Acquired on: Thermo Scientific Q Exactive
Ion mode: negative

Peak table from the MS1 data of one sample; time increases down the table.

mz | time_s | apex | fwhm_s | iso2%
142.075 | 376 | 4.7e5 | 6 | -
209.999 | 376 | 3.1e5 | 9 | -
563.013 | 376 | 3.0e5 | 11 | -
444.985 | 376 | 2.0e5 | 2 | -
986.010 | 376 | 9.8e4 | 9 | -
891.024 | 377 | 4.6e5 | 6 | -
675.039 | 377 | 3.7e5 | 2 | -
550.614 | 377 | 3.0e5 | 3 | -
973.025 | 377 | 3.0e5 | 4 | -
718.046 | 377 | 2.6e5 | 7 | -
963.051 | 377 | 2.5e5 | 4 | -
619.019 | 377 | 2.4e5 | 4 | -
141.234 | 377 | 1.1e5 | 6 | -
282.975 | 377 | 9.8e4 | 7 | -
455.013 | 378 | 3.5e5 | 4 | -
128.005 | 378 | 9.9e4 | 7 | -
633.536 | 378 | 3.5e5 | 8 | -
537.016 | 378 | 3.0e5 | 5 | -
292.003 | 378 | 2.4e5 | 4 | -
72.072 | 378 | 7.1e4 | 8 | -
551.447 | 379 | 2.8e5 | 7 | -
691.186 | 379 | 2.5e5 | 10 | -
125.993 | 379 | 9.3e4 | 18 | -
362.982 | 380 | 2.6e5 | 3 | -
798.545 | 380 | 2.4e5 | 3 | -
80.925 | 380 | 6.9e4 | 5 | -
809.523 | 381 | 4.3e5 | 7 | -
577.548 | 381 | 1.0e5 | 10 | -
632.525 | 381 | 9.0e4 | 3 | -
390.034 | 381 | 4.5e5 | 13 | -
280.978 | 381 | 3.4e5 | 13 | -
904.008 | 381 | 2.3e5 | 11 | -
468.703 | 382 | 4.6e5 | 4 | -
550.617 | 382 | 2.2e5 | 3 | -
686.519 | 382 | 4.4e5 | 4 | -
635.014 | 382 | 3.2e5 | 6 | -
728.021 | 383 | 8.0e4 | 5 | -
469.354 | 383 | 3.3e5 | 4 | -
768.521 | 383 | 2.7e5 | 6 | -
973.528 | 383 | 2.0e5 | 8 | -
645.517 | 384 | 2.8e5 | 8 | -
575.996 | 384 | 2.0e5 | 6 | -
851.025 | 384 | 8.7e4 | 6 | -
553.011 | 384 | 4.7e5 | 13 | -
740.002 | 384 | 2.8e5 | 8 | -
468.705 | 384 | 2.4e5 | 6 | -
142.075 | 385 | 4.1e5 | 6 | -
850.524 | 385 | 3.0e5 | 7 | -
354.021 | 385 | 2.0e5 | 3 | -
932.526 | 385 | 1.9e5 | 3 | -
82.030 | 385 | 8.8e4 | 3 | -
687.020 | 385 | 8.7e4 | 6 | -
727.520 | 386 | 3.2e5 | 9 | -
347.020 | 386 | 9.4e4 | 5 | -
463.012 | 386 | 9.1e4 | 11 | -
510.024 | 386 | 9.0e4 | 8 | -
717.018 | 386 | 7.9e4 | 9 | -
305.100 | 386 | 6.5e4 | 4 | -
591.024 | 386 | 3.1e5 | 2 | -
272.018 | 386 | 2.0e5 | 3 | -
821.504 | 386 | 1.9e5 | 5 | -
891.525 | 386 | 9.6e4 | 4 | -
113.993 | 387 | 2.4e5 | 9 | -
381.009 | 387 | 1.8e5 | 5 | -
469.358 | 387 | 1.6e5 | 3 | -
203.032 | 387 | 1.5e5 | 13 | -
128.005 | 387 | 1.1e5 | 7 | -
82.003 | 388 | 3.4e5 | 3 | -
697.998 | 388 | 2.4e5 | 4 | -
190.015 | 388 | 4.5e5 | 8 | -
171.027 | 388 | 2.5e5 | 12 | -
82.003 | 389 | 2.7e5 | 3 | -
645.516 | 389 | 2.5e5 | 3 | -
88.040 | 389 | 2.2e5 | 6 | -
74.024 | 389 | 1.7e5 | 4 | -
750.980 | 389 | 1.5e5 | 6 | -
471.008 | 389 | 1.4e5 | 6 | -
472.003 | 390 | 3.0e5 | 4 | -
170.043 | 390 | 2.0e5 | 8 | -
224.999 | 390 | 1.4e5 | 7 | -
127.040 | 390 | 7.1e4 | 7 | -
436.024 | 390 | 6.0e4 | 4 | -
306.199 | 390 | 5.5e4 | 7 | -
311.168 | 390 | 5.0e4 | 5 | -
264.016 | 390 | 3.1e5 | 6 | -
615.995 | 390 | 2.7e5 | 6 | -
668.976 | 390 | 8.0e4 | 4 | -
114.936 | 391 | 1.3e5 | 4 | -
554.006 | 391 | 1.3e5 | 6 | -
533.991 | 391 | 2.3e5 | 5 | -
279.092 | 391 | 2.0e5 | 13 | -
223.058 | 391 | 1.1e5 | 6 | -
480.984 | 391 | 5.4e4 | 4 | -
649.009 | 391 | 5.3e4 | 8 | -
553.988 | 391 | 4.8e4 | 11 | -
73.029 | 392 | 4.9e5 | 15 | -
108.013 | 392 | 2.9e5 | 10 | -
140.009 | 392 | 1.6e5 | 7 | -
125.993 | 392 | 1.1e5 | 2 | -
141.425 | 392 | 8.7e4 | 3 | -
674.538 | 392 | 6.7e4 | 6 | -
82.003 | 392 | 2.6e5 | 3 | -
235.181 | 392 | 1.4e5 | 3 | -
113.025 | 392 | 1.2e5 | 6 | -
143.071 | 392 | 9.5e4 | 6 | -
180.957 | 393 | 2.9e5 | 15 | -
386.784 | 393 | 1.7e5 | 4 | -
346.260 | 393 | 1.5e5 | 5 | -
417.322 | 393 | 1.1e5 | 10 | -
709.978 | 393 | 1.3e5 | 7 | -
386.042 | 393 | 1.3e5 | 5 | -
97.027 | 393 | 7.0e4 | 5 | -
657.497 | 393 | 5.1e4 | 9 | -
610.069 | 394 | 2.9e5 | 7 | -
74.024 | 394 | 2.6e5 | 3 | -
299.006 | 394 | 2.5e5 | 18 | -
389.291 | 394 | 1.9e5 | 13 | -
780.500 | 394 | 9.1e4 | 6 | -
493.993 | 394 | 4.9e4 | 9 | -
140.995 | 395 | 1.6e5 | 6 | -
171.139 | 395 | 1.5e5 | 7 | -
398.981 | 395 | 1.2e5 | 11 | -
751.481 | 395 | 1.0e5 | 5 | -
327.057 | 395 | 1.0e5 | 4 | -
226.081 | 395 | 9.3e4 | 6 | -
200.145 | 395 | 4.5e4 | 7 | -
105.955 | 395 | 2.3e5 | 5 | -
316.978 | 395 | 1.6e5 | 14 | -
692.072 | 395 | 1.6e5 | 7 | -
774.075 | 395 | 9.0e4 | 8 | -
140.997 | 396 | 4.6e5 | 5 | -
166.983 | 396 | 1.8e5 | 3 | -
680.957 | 396 | 8.2e4 | 10 | -
118.005 | 396 | 4.7e5 | 5 | -
112.986 | 396 | 3.2e5 | 7 | -
283.028 | 396 | 2.0e5 | 12 | -
447.066 | 396 | 1.7e5 | 5 | -
201.020 | 396 | 9.4e4 | 5 | -
337.236 | 396 | 6.2e4 | 8 | -
328.984 | 397 | 3.0e5 | 18 | -
238.093 | 397 | 1.6e5 | 45 | -
304.039 | 397 | 1.2e5 | 13 | -
138.988 | 397 | 1.1e5 | 9 | -
762.960 | 397 | 1.0e5 | 2 | -
318.974 | 397 | 8.7e4 | 2 | -
145.995 | 397 | 7.5e4 | 4 | -
256.086 | 397 | 3.6e5 | 6 | -
74.024 | 397 | 3.3e5 | 3 | -
265.075 | 397 | 2.9e5 | 8 | -
120.017 | 397 | 2.7e5 | 9 | -
239.059 | 397 | 1.5e5 | 14 | -
267.090 | 397 | 1.4e5 | 6 | -
293.176 | 397 | 1.3e5 | 6 | -
135.045 | 397 | 1.1e5 | 6 | -
627.976 | 397 | 9.1e4 | 2 | -
102.020 | 397 | 8.6e4 | 5 | -
658.975 | 397 | 8.5e4 | 4 | -
227.015 | 397 | 8.4e4 | 5 | -
352.213 | 397 | 7.0e4 | 3 | -
181.091 | 397 | 6.8e4 | 5 | -
266.187 | 397 | 6.7e4 | 6 | -
614.986 | 397 | 6.7e4 | 3 | -
285.031 | 397 | 6.7e4 | 4 | -
123.056 | 397 | 6.0e4 | 4 | -
197.048 | 398 | 4.2e5 | 10 | -
180.038 | 398 | 3.0e5 | 7 | -
215.015 | 398 | 1.6e5 | 7 | -
102.056 | 398 | 1.4e5 | 13 | -
137.028 | 398 | 1.1e5 | 7 | -
82.003 | 398 | 8.9e4 | 7 | -
586.974 | 398 | 8.9e4 | 11 | -
94.981 | 399 | 3.8e5 | 11 | -
221.030 | 399 | 1.3e5 | 4 | -
239.077 | 399 | 7.8e4 | 4 | -
199.008 | 399 | 6.9e4 | 3 | -
221.066 | 399 | 6.1e4 | 5 | -
194.988 | 399 | 5.7e4 | 7 | -
298.114 | 399 | 5.7e4 | 3 | -
174.002 | 399 | 5.5e4 | 7 | -
121.014 | 399 | 1.7e5 | 10 | -
235.181 | 399 | 1.5e5 | 6 | -
532.982 | 399 | 9.4e4 | 7 | -
217.012 | 399 | 7.2e4 | 7 | -
239.129 | 399 | 7.0e4 | 6 | -
113.061 | 399 | 6.9e4 | 5 | -
696.989 | 399 | 6.9e4 | 3 | -
141.057 | 399 | 6.4e4 | 11 | -
141.235 | 399 | 6.0e4 | 10 | -
313.078 | 399 | 5.9e4 | 5 | -
227.005 | 399 | 5.1e4 | 3 | -
140.971 | 399 | 4.9e4 | 8 | -
119.054 | 400 | 4.8e5 | 6 | -
201.025 | 400 | 4.3e5 | 9 | -
236.971 | 400 | 2.8e5 | 11 | -
108.046 | 400 | 1.0e5 | 14 | -
450.980 | 400 | 9.3e4 | 10 | -
325.184 | 400 | 8.3e4 | 3 | -
215.051 | 400 | 8.2e4 | 5 | -
118.093 | 400 | 8.2e4 | 6 | -
114.020 | 400 | 8.1e4 | 11 | -
